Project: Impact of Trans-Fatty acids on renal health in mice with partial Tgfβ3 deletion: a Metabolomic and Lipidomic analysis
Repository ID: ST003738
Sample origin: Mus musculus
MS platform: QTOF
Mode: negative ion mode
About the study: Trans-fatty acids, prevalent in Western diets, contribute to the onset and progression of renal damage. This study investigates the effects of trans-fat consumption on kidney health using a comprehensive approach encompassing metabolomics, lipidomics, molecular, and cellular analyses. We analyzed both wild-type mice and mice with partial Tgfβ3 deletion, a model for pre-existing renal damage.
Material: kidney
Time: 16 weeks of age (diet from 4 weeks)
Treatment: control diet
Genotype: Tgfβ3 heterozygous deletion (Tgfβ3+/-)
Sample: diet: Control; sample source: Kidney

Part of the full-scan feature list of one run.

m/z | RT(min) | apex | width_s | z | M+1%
102.949 | 0.62 | 4.3e4 | 5 | 1 | 4
158.979 | 0.62 | 1.8e4 | 5 | 1 | 16
114.989 | 0.62 | 1.3e4 | 5 | - | -
58.959 | 0.62 | 1.2e4 | 5 | - | -
307.856 | 0.62 | 1.1e4 | 5 | 1 | 12
217.861 | 0.62 | 1.1e4 | 4 | - | -
336.860 | 0.62 | 9.8e3 | 4 | - | -
173.871 | 0.62 | 7.6e3 | 4 | - | -
352.855 | 0.62 | 7.4e3 | 4 | - | -
129.881 | 0.62 | 5.7e3 | 4 | - | -
335.862 | 0.62 | 4.5e3 | 4 | - | -
218.869 | 0.62 | 4.5e3 | 5 | - | -
92.920 | 0.62 | 4.2e3 | 5 | - | -
136.910 | 0.62 | 3.8e3 | 5 | - | -
191.954 | 0.62 | 3.8e3 | 5 | - | -
146.938 | 0.63 | 3.8e4 | 5 | 1 | 5
190.929 | 0.63 | 2.5e4 | 6 | 1 | 9
458.002 | 0.63 | 2.1e4 | 6 | 1 | 28
384.984 | 0.63 | 1.5e4 | 5 | - | -
532.021 | 0.63 | 1.1e4 | 6 | 1 | 43
294.994 | 0.63 | 9.7e3 | 5 | - | -
101.950 | 0.63 | 8.7e3 | 4 | - | -
385.981 | 0.63 | 7.6e3 | 5 | - | -
606.039 | 0.63 | 5.4e3 | 6 | 1 | 51
339.988 | 0.63 | 4.4e3 | 5 | - | -
102.933 | 0.65 | 7.8e3 | 5 | - | -
394.891 | 0.65 | 6.9e3 | 3 | - | -
189.931 | 0.65 | 4.6e3 | 5 | - | -
221.947 | 0.65 | 4.3e3 | 5 | - | -
258.916 | 0.65 | 3.9e3 | 4 | - | -
235.926 | 0.67 | 8.4e3 | 4 | - | -
131.083 | 0.67 | 3.8e3 | 5 | - | -
112.986 | 0.68 | 1.5e5 | 4 | 1 | 3
264.934 | 0.68 | 2.0e4 | 4 | - | -
134.047 | 0.70 | 2.7e5 | 3 | - | -
168.028 | 0.70 | 6.8e4 | 4 | - | -
266.089 | 0.70 | 2.6e4 | 3 | - | -
181.072 | 0.70 | 2.6e4 | 3 | - | -
107.036 | 0.70 | 1.7e4 | 3 | - | -
184.002 | 0.70 | 1.5e4 | 3 | - | -
145.062 | 0.70 | 1.1e4 | 4 | - | -
88.040 | 0.70 | 8.8e3 | 5 | - | -
180.066 | 0.70 | 7.3e3 | 3 | - | -
154.062 | 0.70 | 7.1e3 | 4 | - | -
100.040 | 0.70 | 4.3e3 | 3 | - | -
146.046 | 0.72 | 6.2e4 | 5 | 1 | 6
102.056 | 0.72 | 4.3e4 | 5 | 1 | 7
243.062 | 0.72 | 4.1e4 | 4 | 1 | 11
396.127 | 0.72 | 2.2e4 | 4 | 1 | 18
302.066 | 0.72 | 1.7e4 | 4 | - | -
293.043 | 0.72 | 1.7e4 | 3 | - | -
142.998 | 0.72 | 1.6e4 | 3 | - | -
179.056 | 0.72 | 1.3e4 | 5 | - | -
110.025 | 0.72 | 8.3e3 | 5 | - | -
414.071 | 0.72 | 6.2e3 | 4 | - | -
304.063 | 0.72 | 6.1e3 | 4 | - | -
68.996 | 0.72 | 6.1e3 | 3 | - | -
93.045 | 0.72 | 6.0e3 | 4 | - | -
225.986 | 0.72 | 4.3e3 | 3 | - | -
309.016 | 0.72 | 4.2e3 | 4 | - | -
99.009 | 0.72 | 4.0e3 | 6 | - | -
150.042 | 0.72 | 4.0e3 | 4 | - | -
59.014 | 0.72 | 3.9e3 | 4 | - | -
356.099 | 0.72 | 3.7e3 | 9 | - | -
124.008 | 0.73 | 1.2e6 | 5 | 1 | 3
267.074 | 0.73 | 1.6e5 | 5 | 1 | 11
271.004 | 0.73 | 7.7e4 | 4 | 1 | 8
135.031 | 0.73 | 5.5e4 | 5 | 1 | 7
128.035 | 0.73 | 3.9e4 | 7 | 1 | 6
151.026 | 0.73 | 3.9e4 | 5 | - | -
214.049 | 0.73 | 3.5e4 | 7 | - | -
286.978 | 0.73 | 2.7e4 | 4 | - | -
181.966 | 0.73 | 2.4e4 | 5 | - | -
193.036 | 0.73 | 1.7e4 | 5 | - | -
132.030 | 0.73 | 1.5e4 | 7 | - | -
108.020 | 0.73 | 1.4e4 | 5 | - | -
282.084 | 0.73 | 1.1e4 | 6 | - | -
178.018 | 0.73 | 1.1e4 | 5 | - | -
92.928 | 0.73 | 9.9e3 | 6 | - | -
183.963 | 0.73 | 9.7e3 | 5 | - | -
139.984 | 0.73 | 9.6e3 | 4 | - | -
111.020 | 0.73 | 8.2e3 | 6 | - | -
140.012 | 0.73 | 7.7e3 | 7 | - | -
249.022 | 0.73 | 7.6e3 | 3 | - | -
113.025 | 0.73 | 6.8e3 | 5 | - | -
233.861 | 0.73 | 6.4e3 | 3 | - | -
94.925 | 0.73 | 6.3e3 | 5 | - | -
325.032 | 0.73 | 6.1e3 | 4 | - | -
433.975 | 0.73 | 6.0e3 | 4 | - | -
377.086 | 0.73 | 6.0e3 | 5 | - | -
106.981 | 0.73 | 5.8e3 | 6 | - | -
340.033 | 0.73 | 4.7e3 | 5 | - | -
288.976 | 0.73 | 4.6e3 | 4 | - | -
160.843 | 0.75 | 8.9e5 | 5 | - | -
162.840 | 0.75 | 7.8e5 | 5 | - | -
197.809 | 0.75 | 5.7e5 | 5 | - | -
195.811 | 0.75 | 4.5e5 | 5 | - | -
199.805 | 0.75 | 2.6e5 | 5 | - | -
164.836 | 0.75 | 2.5e5 | 5 | - | -
201.802 | 0.75 | 4.8e4 | 5 | - | -
